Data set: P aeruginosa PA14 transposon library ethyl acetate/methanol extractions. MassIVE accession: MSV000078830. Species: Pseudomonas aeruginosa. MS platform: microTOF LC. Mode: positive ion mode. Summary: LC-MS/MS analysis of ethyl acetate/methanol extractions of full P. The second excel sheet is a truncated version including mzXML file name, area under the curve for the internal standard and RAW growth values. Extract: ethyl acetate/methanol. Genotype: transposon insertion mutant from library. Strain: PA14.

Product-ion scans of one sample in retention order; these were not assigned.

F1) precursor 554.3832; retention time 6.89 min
strong (>30%): 144.079 159.079 177.115 192.065 260.166 270.197 274.182 333.183 431.250 444.306 513.386 550.649 551.329 551.639 551.989

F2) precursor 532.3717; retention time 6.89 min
strong (>30%): 85.100 172.110 177.028 274.182 276.160 288.031 362.188 485.315 487.311 493.409 529.370

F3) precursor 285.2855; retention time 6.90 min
strong (>30%): 175.061 186.055
medium (5-30%): 147.068 174.055 183.074 185.075 187.054 188.072 198.101 200.073 201.072 203.084 240.143

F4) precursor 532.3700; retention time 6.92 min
strong (>30%): 144.079 227.099 254.109 271.235 285.107 373.360 443.299 471.735 515.367 529.410 529.536

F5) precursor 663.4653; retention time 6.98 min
strong (>30%): 383.141 439.204 495.270 551.330
medium (5-30%): 251.048 307.108 327.083 384.147 440.203 496.269 497.273 552.330 553.348 607.393 608.400
weak (<5%): 147.114 159.144 298.203 663.462

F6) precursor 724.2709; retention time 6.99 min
strong (>30%): 685.440
medium (5-30%): 683.235 684.240 685.236 686.442
weak (<5%): 686.246

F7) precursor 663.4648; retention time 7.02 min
strong (>30%): 383.145 439.205 495.262 496.271 551.328 552.329
medium (5-30%): 327.075 363.174 384.146 440.207 497.280 607.389 608.396 663.458
weak (<5%): 251.050 307.111 336.683 441.214 553.352 609.395 617.351 619.824

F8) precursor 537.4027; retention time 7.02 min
strong (>30%): 270.155 286.177 312.818 337.865 351.365 390.349 489.341 495.289 534.336 534.715

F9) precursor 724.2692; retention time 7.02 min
strong (>30%): 685.438 686.439
medium (5-30%): 683.231 684.239 685.235
weak (<5%): 433.121 667.198 686.224 687.445 703.446

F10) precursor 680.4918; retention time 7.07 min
strong (>30%): 439.201 495.268 551.328
medium (5-30%): 325.124 383.141 384.128 440.200 441.213 442.240 496.276 497.261 513.301 533.791 548.858 552.330 607.392 608.422 663.446 678.406
weak (<5%): 95.091 308.157 401.152

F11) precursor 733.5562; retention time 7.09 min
strong (>30%): 97.103 216.929 265.254 352.346 391.118 487.285 495.281 516.498 551.310 577.506 591.529 608.374 662.443 688.446 689.471

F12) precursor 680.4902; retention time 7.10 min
strong (>30%): 439.201 495.261 551.336 607.395 608.394
medium (5-30%): 308.124 322.303 339.332 363.185 383.141 384.123 439.323 440.199 441.209 495.405 496.263 497.255 552.343 558.051 663.473 664.459 678.406

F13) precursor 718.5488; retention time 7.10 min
strong (>30%): 575.509 577.516 578.534
medium (5-30%): 83.090 84.092 95.084 121.107 137.135 149.127 165.166 191.183 205.198 239.237 265.260 280.264 282.288 308.303 311.261 551.325 576.513 579.542 715.452

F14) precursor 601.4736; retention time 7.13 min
strong (>30%): 601.467
medium (5-30%): 242.113 255.127 260.171 263.192 314.218 457.258 598.369
weak (<5%): 212.112 286.199 297.213 322.314 599.414 599.602

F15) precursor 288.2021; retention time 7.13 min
strong (>30%): 175.067 186.055 286.182
medium (5-30%): 105.053 120.085 129.061 146.056 147.064 159.068 162.060 187.052 188.085 189.074 198.087 200.071 201.082 202.087 216.104 237.995 242.123 270.177

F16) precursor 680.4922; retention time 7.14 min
strong (>30%): 383.145 439.208 495.270 496.269 551.329 552.333 607.399 663.448
medium (5-30%): 288.195 307.297 327.092 384.158 404.761 440.198 488.341 497.261 519.007 553.328 608.397 609.390 664.462 678.419

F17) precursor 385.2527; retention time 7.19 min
strong (>30%): 160.997 273.121
medium (5-30%): 102.013 118.974 274.126 275.125
weak (<5%): 126.038 162.991 231.098

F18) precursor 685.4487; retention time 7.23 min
strong (>30%): 206.908 209.059 212.102 260.167 270.124 271.193 274.172 288.204 290.134 300.219 312.265 329.250 381.309 411.287 441.208 518.280 552.327 608.444 681.991 682.790

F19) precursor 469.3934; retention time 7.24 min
strong (>30%): 121.099 169.137 172.118 173.131 196.856 266.095 268.095 280.087 311.286 368.352 438.401 466.737
medium (5-30%): 307.128 429.316 467.375

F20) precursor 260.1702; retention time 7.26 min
strong (>30%): 175.063
medium (5-30%): 146.062 147.065 159.067 162.056 176.068 186.059 188.072 189.078 258.146
weak (<5%): 119.074 134.069 157.084 160.067 171.993 183.074 187.063 202.095 231.083

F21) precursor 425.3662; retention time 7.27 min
strong (>30%): 423.329
medium (5-30%): 119.088 130.084 158.100 187.150 243.841 343.370 365.264 385.190 391.272 392.265 393.281 407.292 408.332

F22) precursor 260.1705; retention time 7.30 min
strong (>30%): 175.063
medium (5-30%): 130.064 146.060 147.068 172.076 176.066 186.059 188.069 189.079 258.152
weak (<5%): 129.054 133.052 144.041 158.060 159.069 160.110 162.051 174.055 187.061 200.068 201.082 226.120

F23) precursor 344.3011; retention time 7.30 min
strong (>30%): 328.262 329.270 342.232
medium (5-30%): 174.131 188.076 214.130 240.232 244.170 245.177 247.989 259.184 313.246 314.167 314.241 315.257 319.219 337.701 341.302

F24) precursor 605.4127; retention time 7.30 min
strong (>30%): 207.067 225.077 545.391
medium (5-30%): 161.055 167.047 179.068 188.076 189.056 197.097 227.080 259.236 260.160 318.173 321.124 322.141 377.188 381.147 433.264 494.273 537.389 602.440 603.422

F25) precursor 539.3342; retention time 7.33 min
strong (>30%): 441.220 497.277
medium (5-30%): 84.080 118.095 184.864 270.176 282.273 285.226 286.184 287.184 288.197 402.288 406.338 425.366 478.334 491.429 492.305 498.284 515.285 522.540 536.414 537.386

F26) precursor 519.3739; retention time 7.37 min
strong (>30%): 407.238
medium (5-30%): 130.164 165.026 181.147 185.115 252.031 265.949 291.187 295.112 333.171 347.266 385.177 392.239 408.251 475.308 477.316 516.368 517.380

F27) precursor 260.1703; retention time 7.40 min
strong (>30%): 175.062
medium (5-30%): 146.061 147.069 158.060 159.068 160.062 172.077 176.067 186.059 188.075 189.076 258.155
weak (<5%): 117.056 118.071 130.062 148.078 157.052 161.079 162.049 187.098 199.098 201.076

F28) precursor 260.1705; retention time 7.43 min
strong (>30%): 146.059 175.063
medium (5-30%): 147.067 159.065 174.058 176.065 186.060 188.071 189.085 258.148
weak (<5%): 93.057 104.050 132.076 133.052 157.068 158.068 162.055 172.079 190.071 201.145 202.091 214.121

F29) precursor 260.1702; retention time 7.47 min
strong (>30%): 175.061
medium (5-30%): 146.059 147.070 148.070 159.069 176.069 188.071 189.079 258.143
weak (<5%): 93.063 130.069 160.085 162.059 172.085 174.064 177.074 184.068 186.093 187.064 200.116 228.128 242.162

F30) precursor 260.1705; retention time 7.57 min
strong (>30%): 175.063
medium (5-30%): 147.069 159.068 172.073 176.067 186.062 187.098 188.071 189.076 190.085 222.151 258.142
weak (<5%): 118.067 146.054 158.060 160.069 162.062 183.074 202.086 219.159 250.313 257.310

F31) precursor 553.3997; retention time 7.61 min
strong (>30%): 313.182
medium (5-30%): 263.198 314.184 315.181
weak (<5%): 312.176 550.621

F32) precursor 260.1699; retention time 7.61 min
strong (>30%): 260.166
medium (5-30%): 133.052 146.068 175.065 176.069 186.058 188.072 258.143
weak (<5%): 105.034 129.061 131.068 147.071 148.070 158.060 159.063 162.060 172.077 187.063 189.078 198.092 200.107 202.087

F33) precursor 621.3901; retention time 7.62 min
strong (>30%): 313.181 553.389
medium (5-30%): 119.081 130.157 225.116 281.204 283.249 314.189 317.832 357.184 465.334 515.335 554.390 555.373 573.367 577.428 579.344 617.890 619.379
weak (<5%): 355.223

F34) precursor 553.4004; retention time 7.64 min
strong (>30%): 313.183
medium (5-30%): 263.201 314.187 553.393
weak (<5%): 312.173 315.183 550.629

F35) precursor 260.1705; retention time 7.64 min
strong (>30%): 175.065 260.167
medium (5-30%): 146.059 147.065 158.061 162.057 176.065 186.056 188.079 258.160
weak (<5%): 130.070 132.047 142.067 159.069 161.112 163.133 177.071 189.070 200.125 202.096 257.147

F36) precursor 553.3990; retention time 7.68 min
strong (>30%): 313.182
medium (5-30%): 286.185 314.184 550.625 551.625
weak (<5%): 123.093 151.079 215.102 216.928 244.758 263.202 264.196 287.264 295.851 299.348 311.163 315.187 375.272 515.425 536.444

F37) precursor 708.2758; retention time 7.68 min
strong (>30%): 667.237 669.232
medium (5-30%): 299.023 333.061 383.081 417.116 433.124 651.207 652.208 653.208 668.238 670.237 685.248
weak (<5%): 301.022 315.058 317.039 385.077 399.068 415.102 589.295 671.236 705.494

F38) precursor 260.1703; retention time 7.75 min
strong (>30%): 175.061
medium (5-30%): 93.056 129.053 132.047 133.054 146.062 147.065 158.051 159.068 162.051 172.074 176.066 186.058 187.058 188.072 189.084 200.075 201.081 202.089 258.153
weak (<5%): 161.038 216.093

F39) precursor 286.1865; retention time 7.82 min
strong (>30%): 159.068 175.062 186.059 202.088
medium (5-30%): 106.068 130.065 132.047 146.063 147.071 156.086 158.059 172.073 173.081 174.054 176.065 188.071 189.076 200.072 201.075 214.104 244.180 256.176

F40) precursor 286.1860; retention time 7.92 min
strong (>30%): 175.063 186.054
medium (5-30%): 115.053 118.067 144.079 146.059 147.067 159.071 160.069 161.054 174.052 176.067 184.081 187.063 188.072 189.078 198.084 200.083 201.077 230.125 242.152 284.338

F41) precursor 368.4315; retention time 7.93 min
strong (>30%): 270.154 366.287

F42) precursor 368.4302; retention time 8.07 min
strong (>30%): 368.426
medium (5-30%): 197.179 284.302 324.331

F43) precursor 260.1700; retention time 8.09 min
strong (>30%): 175.064 260.166
medium (5-30%): 147.068 159.071 176.071 188.074
weak (<5%): 95.053 106.068 134.084 146.064 158.060 160.070 168.078 174.058 184.077 186.070 189.088 200.099 202.096 207.092 258.138

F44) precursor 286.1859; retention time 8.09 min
strong (>30%): 175.064 186.056 286.182
medium (5-30%): 131.060 146.057 147.067 158.060 159.067 174.056 176.065 187.058 188.070 189.081 200.078 201.080 202.084 202.150 230.871 249.105 270.177 284.172
weak (<5%): 212.102

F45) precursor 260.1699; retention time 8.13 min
strong (>30%): 147.068 175.062 186.058 188.075
medium (5-30%): 104.043 146.060 148.074 158.060 161.039 162.057 163.067 172.072 173.157 176.071 177.070 189.077 198.083 200.103 203.093 258.154

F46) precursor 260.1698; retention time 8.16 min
strong (>30%): 175.061
medium (5-30%): 93.057 105.033 146.067 147.071 159.063 160.077 162.056 172.085 173.073 176.075 186.053 188.072 189.083 201.073 202.766 258.157

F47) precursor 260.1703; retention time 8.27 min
strong (>30%): 175.064 260.166
medium (5-30%): 146.062 147.073 159.063 172.076 176.070 186.080 188.070
weak (<5%): 120.050 132.047 148.077 160.061 162.055 174.047 189.082 200.079 202.086 212.102 214.121 216.131 258.155

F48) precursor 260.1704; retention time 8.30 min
strong (>30%): 175.065 176.067 186.057
medium (5-30%): 146.060 147.067 158.054 158.164 159.072 159.159 160.069 161.055 162.059 172.076 173.073 174.055 187.051 188.081 190.074 202.082 204.121 241.141 258.145

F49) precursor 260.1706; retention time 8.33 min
strong (>30%): 146.058 175.063 176.068 186.057 188.073
medium (5-30%): 120.078 133.052 147.072 148.070 159.055 160.070 162.051 172.076 184.076 189.080 200.107 202.086 258.161

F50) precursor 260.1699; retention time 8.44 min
strong (>30%): 175.066 260.167
medium (5-30%): 146.063 147.073 159.067 172.086 176.069 186.084 188.074 242.150
weak (<5%): 91.057 130.057 158.068 162.056 173.082 174.062 189.080 202.114 214.122 258.150

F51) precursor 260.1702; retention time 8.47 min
strong (>30%): 147.069 175.062 176.067
medium (5-30%): 130.077 132.076 146.063 159.070 172.080 188.071 202.086 258.149

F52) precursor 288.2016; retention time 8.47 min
strong (>30%): 175.065 186.057 286.179
medium (5-30%): 146.057 147.065 159.068 162.059 170.084 174.064 176.065 183.065 184.080 187.062 188.064 200.071 202.095 214.104 217.182 241.241 245.147 268.189 271.183

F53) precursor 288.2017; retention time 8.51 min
strong (>30%): 174.069 175.062 186.059 188.071 286.179
medium (5-30%): 146.068 159.065 172.069 176.071 189.084 198.083 201.091 202.090 222.911 226.178

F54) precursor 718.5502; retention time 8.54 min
strong (>30%): 577.521
medium (5-30%): 121.100 238.221 239.226 241.251 247.248 265.255 309.292 311.287 321.262 339.285 418.755 575.506 576.219 576.504 578.517 579.508
weak (<5%): 221.127 226.946 308.294

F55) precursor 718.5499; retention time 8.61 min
strong (>30%): 577.517 578.521
medium (5-30%): 67.053 81.071 95.081 97.102 121.120 123.115 165.165 187.150 239.245 247.247 265.256 266.256 282.280 290.329 308.291 575.505 576.491 579.518
weak (<5%): 149.126 191.174

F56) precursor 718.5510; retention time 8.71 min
strong (>30%): 577.523
medium (5-30%): 81.074 83.086 95.084 109.095 121.100 123.128 149.134 151.149 239.232 240.242 265.253 266.261 280.262 282.277 313.274 321.273 339.294 359.235 575.501 578.526 579.545

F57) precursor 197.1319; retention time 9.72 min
strong (>30%): 174.974
medium (5-30%): 66.949 138.958 141.081 156.960 161.929 168.078 175.969 179.069 192.994
